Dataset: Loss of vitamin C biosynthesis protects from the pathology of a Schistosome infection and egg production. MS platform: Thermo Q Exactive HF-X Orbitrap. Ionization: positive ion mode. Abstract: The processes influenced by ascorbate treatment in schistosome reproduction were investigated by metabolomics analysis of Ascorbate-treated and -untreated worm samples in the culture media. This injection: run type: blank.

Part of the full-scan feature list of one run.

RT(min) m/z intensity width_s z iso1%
1.14 115.075 1.5e6 12 - -
1.14 618.404 1.4e6 7 1 35
1.14 398.240 1.4e6 7 - -
1.14 121.064 1.4e6 10 - -
1.14 122.081 1.3e6 15 - -
1.14 574.378 1.3e6 9 - -
1.14 530.351 1.2e6 6 1 30
1.14 125.096 1.2e6 9 - -
1.14 330.190 1.2e6 11 - -
1.14 590.424 1.1e6 8 1 51
1.14 213.098 1.0e6 12 - -
1.14 352.320 9.7e5 7 - -
1.14 662.430 9.5e5 10 - -
1.16 316.211 7.3e7 11 1 10
1.16 105.070 7.4e6 10 1 6
1.16 284.206 6.8e6 9 1 8
1.16 95.085 3.5e6 14 - -
1.16 123.080 3.3e6 14 - -
1.16 254.174 2.2e6 12 - -
1.16 199.132 1.9e6 10 - -
1.16 102.091 1.8e6 12 - -
1.16 121.101 1.5e6 14 - -
1.16 144.982 1.5e6 16 - -
1.16 119.085 1.1e6 11 - -
1.17 240.180 5.5e7 8 1 6
1.17 223.153 4.9e6 8 - -
1.17 245.135 3.2e6 8 - -
1.17 299.161 2.1e6 7 - -
1.17 207.159 1.9e6 9 - -
1.17 123.116 1.7e6 12 - -
1.17 300.180 1.6e6 16 - -
1.17 103.075 1.2e6 11 - -
1.17 261.109 1.1e6 7 - -
1.19 228.195 1.5e7 10 - -
1.19 388.232 5.8e6 7 1 25
1.19 97.065 2.2e6 12 - -
1.19 243.182 1.4e6 10 - -
1.19 211.168 1.3e6 11 - -
1.19 401.158 1.2e6 8 - -
1.19 381.147 1.1e6 7 - -
1.21 332.315 3.4e6 8 1 25
1.21 118.065 3.2e6 15 - -
1.21 758.566 2.2e6 8 1 42
1.21 283.117 2.1e6 14 1 17
1.21 341.148 1.8e6 12 - -
1.21 312.158 1.8e6 12 - -
1.21 541.337 1.2e6 8 - -
1.21 217.161 1.2e6 10 - -
1.21 367.164 1.2e6 15 - -
1.21 214.179 1.2e6 8 - -
1.21 111.080 1.2e6 15 - -
1.21 179.081 1.2e6 10 - -
1.21 409.161 1.1e6 11 - -
1.21 251.184 1.1e6 8 - -
1.21 425.134 1.1e6 10 - -
1.21 810.599 1.0e6 11 1 60
1.21 155.106 1.0e6 15 - -
1.21 734.450 1.0e6 7 - -
1.21 169.085 9.5e5 9 - -
1.23 138.055 5.7e7 9 1 3
1.23 288.289 2.2e7 10 1 14
1.23 166.088 7.2e6 9 - -
1.23 132.101 5.0e6 8 - -
1.23 602.372 3.8e6 7 1 23
1.23 166.046 3.1e6 7 - -
1.23 166.125 2.9e6 5 - -
1.23 760.583 2.7e6 10 1 41
1.23 88.075 2.3e6 27 - -
1.23 193.158 1.7e6 9 - -
1.23 216.122 1.4e6 8 - -
1.23 302.159 1.3e6 9 - -
1.23 786.597 1.3e6 9 - -
1.23 166.093 1.3e6 8 - -
1.23 166.098 1.3e6 9 - -
1.23 153.091 1.2e6 15 - -
1.25 646.398 2.4e6 8 1 48
1.25 255.158 2.3e6 7 - -
1.25 195.137 1.6e6 14 - -
1.25 272.185 1.0e6 5 - -
1.27 166.086 7.5e8 10 1 9
1.27 207.112 3.8e7 9 1 8
1.27 703.572 1.6e7 5 1 36
1.27 304.284 9.9e6 6 1 17
1.27 316.320 6.6e6 11 1 21
1.27 520.331 5.0e6 5 1 21
1.27 564.357 3.5e6 8 1 28
1.27 558.347 3.5e6 7 1 27
1.27 622.405 2.9e6 7 1 25
1.27 165.078 2.8e6 7 - -
1.27 678.468 2.6e6 8 - -
1.27 650.436 2.6e6 7 1 37
1.27 514.320 2.5e6 6 1 27
1.27 209.138 2.4e6 5 - -
1.27 286.143 2.3e6 10 - -
1.27 330.299 2.3e6 7 - -
1.27 690.425 2.2e6 8 1 31
1.27 701.557 2.0e6 5 1 33
1.27 225.411 1.6e6 8 - -
1.27 229.198 1.3e6 14 - -
1.27 731.603 1.3e6 6 - -
1.27 216.101 1.2e6 9 - -
1.27 130.159 1.0e6 11 - -
1.27 652.409 9.9e5 7 - -
1.29 524.370 8.9e7 5 1 23
1.29 160.042 6.2e7 5 1 3
1.29 335.105 3.5e7 5 1 11
1.29 176.070 3.0e7 5 1 6
1.29 127.123 1.4e7 6 - -
1.29 388.253 1.2e7 5 1 14
1.29 432.279 9.5e6 5 1 20
1.29 476.305 7.8e6 6 1 25
1.29 344.227 6.2e6 3 - -
1.29 172.133 6.0e6 6 - -
1.29 114.037 5.7e6 3 - -
1.29 302.268 5.0e6 6 1 15
1.29 570.354 4.3e6 3 1 35
1.29 357.087 4.3e6 3 - -
1.29 230.247 4.2e6 3 - -
1.29 94.065 3.2e6 8 - -
1.29 352.131 3.1e6 3 - -
1.29 327.200 3.1e6 3 - -
1.29 373.061 2.9e6 5 - -
1.29 74.096 2.5e6 9 - -
1.29 608.383 2.3e6 8 1 39
1.29 371.227 2.3e6 5 - -
1.29 594.375 2.3e6 6 - -
1.29 258.278 2.3e6 6 - -
1.29 550.385 2.2e6 3 - -
1.29 93.057 2.1e6 11 - -
1.29 156.138 1.9e6 5 - -
1.29 184.073 1.9e6 5 - -
1.29 122.096 1.8e6 7 - -
1.29 470.294 1.6e6 7 - -
1.29 185.128 1.5e6 5 - -
1.29 272.257 1.4e6 15 - -
1.29 156.042 1.2e6 16 - -
1.29 139.075 1.2e6 5 - -
1.29 415.252 1.2e6 6 - -
1.29 158.117 1.0e6 3 - -
1.29 370.367 1.0e6 9 - -
1.29 210.170 1.0e6 6 - -
1.29 286.273 9.9e5 14 - -
1.29 365.156 9.8e5 3 - -
1.29 694.463 9.8e5 3 - -
1.31 496.339 4.4e7 5 1 19
1.31 522.354 3.3e7 5 1 26
1.31 226.180 1.2e7 5 1 8
1.31 520.339 7.4e6 3 - -
1.31 244.190 6.8e6 5 1 9
1.31 544.337 6.1e6 5 - -
1.31 546.353 4.5e6 5 - -
1.31 239.148 3.9e6 3 - -
1.31 300.200 3.3e6 7 - -
1.31 302.195 2.5e6 7 - -
1.31 309.125 2.3e6 3 - -
1.31 124.087 1.9e6 9 - -
1.31 256.175 1.6e6 3 - -
1.31 518.320 1.5e6 5 - -
1.31 494.323 1.3e6 3 - -
1.31 114.091 1.3e6 72 - -
1.31 140.107 1.2e6 6 - -
1.31 666.432 1.2e6 3 - -
1.31 482.323 1.0e6 3 - -
1.33 247.166 3.5e6 5 - -
1.34 131.117 1.3e6 13 - -
1.36 250.050 1.1e6 10 - -
1.40 118.122 8.9e6 7 1 3
1.40 171.112 7.1e6 9 1 4
1.40 104.070 5.7e6 11 - -
1.40 235.118 2.8e6 8 - -
1.40 86.096 2.2e6 9 - -
1.40 186.123 1.6e6 6 - -
1.42 83.060 3.9e6 16 - -
1.46 118.086 1.6e7 10 - -
1.50 134.117 1.1e7 17 - -
1.54 171.112 4.1e6 10 - -
1.54 104.070 3.5e6 10 - -
1.55 95.060 1.8e6 23 - -
1.55 74.096 1.6e6 14 - -
1.59 144.982 1.7e6 7 - -
1.61 118.086 2.7e7 12 1 3
1.67 83.060 6.1e6 6 - -
1.71 138.055 1.1e6 6 - -
1.75 118.086 2.2e7 14 - -
1.81 83.060 5.7e6 17 - -
1.88 74.096 3.7e6 12 - -
1.88 88.076 3.4e6 13 - -
1.88 234.076 2.6e6 13 1 5
1.88 250.050 1.6e6 13 - -
1.92 127.123 7.8e6 10 - -
1.92 74.060 5.3e6 14 - -
1.94 146.980 5.7e6 8 - -
1.96 105.042 1.4e6 8 - -
1.98 118.086 2.2e7 13 - -
1.98 122.081 1.3e6 15 - -
2.00 212.095 4.3e7 36 1 4
2.00 210.079 2.6e6 34 1 8
2.00 130.159 1.4e6 38 - -
2.02 74.060 4.6e6 8 - -
2.09 127.123 1.1e7 8 - -
